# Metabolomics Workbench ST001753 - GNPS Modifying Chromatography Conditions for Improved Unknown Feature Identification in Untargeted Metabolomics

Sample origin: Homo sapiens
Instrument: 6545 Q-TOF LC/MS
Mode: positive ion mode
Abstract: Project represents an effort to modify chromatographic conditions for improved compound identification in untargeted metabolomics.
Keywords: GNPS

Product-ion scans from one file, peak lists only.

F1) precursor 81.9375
55.055|100
55.079|4
55.933|50

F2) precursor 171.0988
68.965|98
80.940|64
93.971|73
94.975|73
96.928|73
99.945|98
122.951|83
122.967|100
126.946|63
152.976|64

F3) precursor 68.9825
40.019|85
40.495|100
41.038|22

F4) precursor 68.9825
41.002|6
41.038|53
42.034|100
42.060|4
42.069|3
65.964|13
68.982|9

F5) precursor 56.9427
55.935|100
55.969|1
56.050|18
56.077|1
56.942|28
56.964|17

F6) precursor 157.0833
52.948|50
67.004|19
71.049|23
72.986|16
82.962|19
83.930|17
92.967|17
96.937|100
108.971|33
139.962|30

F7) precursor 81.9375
40.987|67
67.042|100
67.060|14
80.045|45
80.057|13

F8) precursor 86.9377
40.969|27
42.967|6
58.953|23
69.934|100
70.940|30

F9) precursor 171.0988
52.940|22
53.939|14
68.943|45
93.963|14
94.964|51
96.938|50
97.938|90
122.967|100
138.964|49
152.975|32

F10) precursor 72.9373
42.034|4
43.019|9
44.992|8
45.034|16
55.935|82
72.937|100

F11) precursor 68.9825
40.494|60
41.003|29
65.967|100

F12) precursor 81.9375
41.038|100
41.062|5

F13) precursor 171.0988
55.018|35
94.976|24
96.925|12
96.938|23
97.938|25
109.968|39
120.950|19
122.970|100
136.877|22
140.914|13

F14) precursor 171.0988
52.948|49
69.935|19
78.954|21
79.951|29
93.975|54
94.976|71
97.938|100
98.959|17
120.952|17
122.967|70

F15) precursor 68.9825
40.495|8
41.038|100
42.033|59
65.962|14

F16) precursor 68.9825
41.038|38
42.035|100
53.125|13
53.143|15
53.181|8
65.966|86

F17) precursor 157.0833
52.949|65
68.942|36
74.934|33
83.930|100
86.061|67
92.966|29
96.938|74
97.930|30
108.954|23
138.953|31

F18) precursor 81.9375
41.038|100
55.054|69
55.935|86

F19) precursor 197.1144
56.964|100
72.936|61
81.032|46
105.031|56
108.973|27
119.083|35
138.965|38
139.073|36
164.961|23
197.117|61

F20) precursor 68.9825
42.035|100
49.989|45
54.290|8

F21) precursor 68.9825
41.039|100
42.035|23
53.940|48
53.967|2

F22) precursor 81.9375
52.916|55
53.039|100

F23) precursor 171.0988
43.055|72
52.949|52
53.948|29
79.955|37
94.978|50
97.937|100
97.956|42
122.953|40
143.859|29
152.979|44

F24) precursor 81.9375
42.034|33
49.946|65
49.969|2
67.042|100
79.940|60
81.936|38

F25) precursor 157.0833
50.953|30
52.948|40
53.940|17
72.987|28
83.930|40
83.941|40
95.016|22
96.937|100
106.951|14
139.055|36

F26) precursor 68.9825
42.034|100

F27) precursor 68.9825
41.039|100
41.069|3
44.248|6
68.985|4

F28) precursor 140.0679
51.940|9
53.000|7
54.948|100
68.944|10
74.938|9
83.930|23
95.972|18
96.078|9
98.936|11
121.950|7

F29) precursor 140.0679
51.940|17
53.000|11
53.939|9
54.947|96
57.935|8
83.930|100
95.973|27
96.079|59
98.935|7
109.968|17

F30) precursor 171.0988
53.948|23
68.934|18
69.942|22
84.960|22
93.971|21
96.936|15
97.935|28
98.962|27
109.961|21
122.969|100
